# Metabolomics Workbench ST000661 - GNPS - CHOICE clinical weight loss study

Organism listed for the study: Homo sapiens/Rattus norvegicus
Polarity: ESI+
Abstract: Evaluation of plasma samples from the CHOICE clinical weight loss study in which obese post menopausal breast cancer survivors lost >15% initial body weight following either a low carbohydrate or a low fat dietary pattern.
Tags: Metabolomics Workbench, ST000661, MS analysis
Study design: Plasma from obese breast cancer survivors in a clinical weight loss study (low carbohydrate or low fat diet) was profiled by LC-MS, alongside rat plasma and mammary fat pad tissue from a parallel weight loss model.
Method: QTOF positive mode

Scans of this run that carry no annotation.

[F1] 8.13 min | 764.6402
#MZ  I(rel)
184.0733  2
385.2751  4
467.3744  18
491.3719  30
491.4059  3
493.3972  2
575.5031  23
575.5378  2
577.5311  2
579.5339  63
603.5233  4
729.6012  2
747.6057  3
764.6343  100

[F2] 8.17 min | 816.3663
#MZ  I(rel)
86.0973  3
125.0007  7
184.0738  100
185.0766  6
797.6903  5
798.6923  2
813.1249  2
814.1094  2

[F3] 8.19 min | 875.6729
#MZ  I(rel)
184.0741  17
575.5083  9
576.5029  12
578.5190  11
601.5243  6
602.5209  13
654.6166  74
778.6050  85
816.1233  7
816.7078  17
817.7015  75
837.6777  94
845.6661  34
875.6746  100

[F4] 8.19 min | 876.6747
#MZ  I(rel)
184.0741  13
577.5151  15
579.5236  2
603.5306  13
778.6087  3
779.6097  3
818.6619  4
818.7006  7
837.6752  7
838.6868  8
839.6807  3
846.1556  2
846.6686  9
876.6812  100

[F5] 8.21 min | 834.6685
#MZ  I(rel)
184.0728  4
392.3907  1
518.8621  1
614.6234  4
632.6321  5
693.6164  1
743.1417  1
775.5997  1
794.5709  2
805.1328  6
832.0261  2
834.6725  100

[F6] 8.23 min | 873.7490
#MZ  I(rel)
184.0728  19
574.4880  2
575.4997  3
576.5044  8
600.5083  4
815.6986  100

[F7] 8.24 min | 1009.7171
#MZ  I(rel)
184.0728  13
815.6992  100
1009.7266  28

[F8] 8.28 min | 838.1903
#MZ  I(rel)
614.6216  2
644.0188  2
654.6147  63
655.6174  10
778.6074  100
779.6116  26
820.0390  6
838.1805  23

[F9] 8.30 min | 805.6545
#MZ  I(rel)
59.0655  3
184.0736  3
195.0349  1
507.4073  2
508.4028  4
531.4043  2
622.4939  3
664.6166  2
703.5766  3
745.5998  2
746.4832  6
787.6810  2
788.6368  2
805.6583  100

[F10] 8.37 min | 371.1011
#MZ  I(rel)
73.0491  7
116.9687  55
134.9773  6
152.9936  7
184.8555  7
195.0363  100
267.0009  23
268.9481  14
281.0497  6
311.0052  9
329.0084  25
353.0420  7
355.0707  42
371.1040  20

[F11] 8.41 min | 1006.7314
#MZ  I(rel)
184.0736  2
195.0362  11
264.2721  2
282.2788  4
310.2993  2
627.5292  4
632.6377  4
794.6888  12
812.5844  2
812.6104  6
812.6884  8
840.5674  3
852.6919  2
1006.7205  100

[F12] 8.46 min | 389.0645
#MZ  I(rel)
116.9690  34
134.9792  5
152.9898  3
195.0366  100
371.0542  17
389.0654  5

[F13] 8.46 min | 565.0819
#MZ  I(rel)
116.9698  3
195.0365  28
268.9488  3
310.9974  6
329.0080  14
353.0426  3
371.0547  100
565.0845  8

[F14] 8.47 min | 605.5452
#MZ  I(rel)
97.1058  2
217.0213  3
250.2542  2
252.2697  6
253.2722  2
264.2687  48
265.2715  36
282.2778  9
283.2811  7
411.0510  4
575.5886  3
587.5948  13
603.6235  2
605.5529  100

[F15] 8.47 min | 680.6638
#MZ  I(rel)
59.0643  8
263.2363  8
381.2995  30
383.3152  52
407.3136  100
409.3345  22
435.3405  6
547.4672  6
551.3328  3
575.5020  92
603.5352  11
607.3818  5
670.6105  6
680.6614  34

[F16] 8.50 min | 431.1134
#MZ  I(rel)
116.9687  18
134.9789  3
195.0358  62
237.0831  100
431.1105  5

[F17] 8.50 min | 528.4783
#MZ  I(rel)
100.1140  8
165.0900  100
195.0547  16
429.3699  18

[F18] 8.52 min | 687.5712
#MZ  I(rel)
121.1042  1
135.1169  2
147.1155  2
161.1322  3
175.1492  2
233.2238  2
257.2299  1
287.2736  1
301.2133  3
319.2253  10
369.3505  48
517.4924  1
669.5555  5
687.5662  100

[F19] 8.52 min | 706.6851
#MZ  I(rel)
59.0641  20
369.3515  35
370.3521  29
407.3111  43
407.3187  13
409.3316  100
409.3511  13
435.3447  54
463.3851  11
489.3929  11
573.4864  38
601.5194  51
629.5408  29
689.5994  10

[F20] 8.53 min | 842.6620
#MZ  I(rel)
184.0731  11
195.0366  54
630.6349  6
657.5778  2
783.5008  3
783.5363  3
824.7098  4
842.6682  100

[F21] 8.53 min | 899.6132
#MZ  I(rel)
116.9707  6
195.0362  80
369.3485  3
578.5085  2
599.4843  3
599.5040  10
600.4986  9
601.5197  15
602.5181  29
604.5323  3
881.5938  19
881.6324  6
882.7624  16
899.6048  100

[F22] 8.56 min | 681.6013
#MZ  I(rel)
263.2389  7
281.0196  7
379.2874  3
380.2853  7
383.3158  60
383.3407  3
384.3188  51
407.3154  51
408.3188  82
487.4176  3
575.5058  18
576.5021  100
664.4572  3

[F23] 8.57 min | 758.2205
#MZ  I(rel)
147.0663  2
207.0331  2
221.0847  4
281.0516  18
295.1050  1
299.0624  1
326.9632  1
341.0174  9
355.0713  6
415.0338  7
429.0898  9
503.1062  13
755.8416  1
758.2204  100

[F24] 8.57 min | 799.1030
#MZ  I(rel)
217.0179  61
393.0352  2
411.0465  100
587.0544  17
605.0717  29
781.0833  10
799.1066  10

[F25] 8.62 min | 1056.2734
#MZ  I(rel)
223.0642  1
266.9982  1
281.0525  3
297.0815  1
341.0177  4
355.0697  12
371.1006  16
429.0879  7
445.1207  11
503.1106  2
519.1385  2
1056.2764  100

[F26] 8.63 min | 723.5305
#MZ  I(rel)
135.1165  2
147.1255  1
282.2820  5
301.2161  1
301.2271  1
302.2179  3
319.2208  1
355.1888  17
369.3523  16
370.3548  23
663.4455  4
663.4718  2
706.5011  4
723.5299  100

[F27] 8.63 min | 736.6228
#MZ  I(rel)
147.1149  3
179.0029  6
301.2173  3
319.2250  12
369.3471  6
383.3687  51
431.2951  3
683.5602  4
700.6144  4
701.5723  3
701.5942  15
718.6201  5
719.5866  8
736.6221  100

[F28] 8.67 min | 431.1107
#MZ  I(rel)
116.9689  17
134.9795  5
195.0357  75
237.0830  100
431.1092  7

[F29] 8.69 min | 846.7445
#MZ  I(rel)
184.0728  100
185.0751  11
547.4720  75
548.4720  13
549.4856  91
573.4873  58
575.5007  83
589.4771  12
590.4976  21
601.5125  55
661.6069  14
828.7349  21
829.7274  25
843.9955  9

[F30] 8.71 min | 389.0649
#MZ  I(rel)
116.9690  33
134.9794  5
152.9892  3
195.0367  100
371.0544  16
389.0655  4
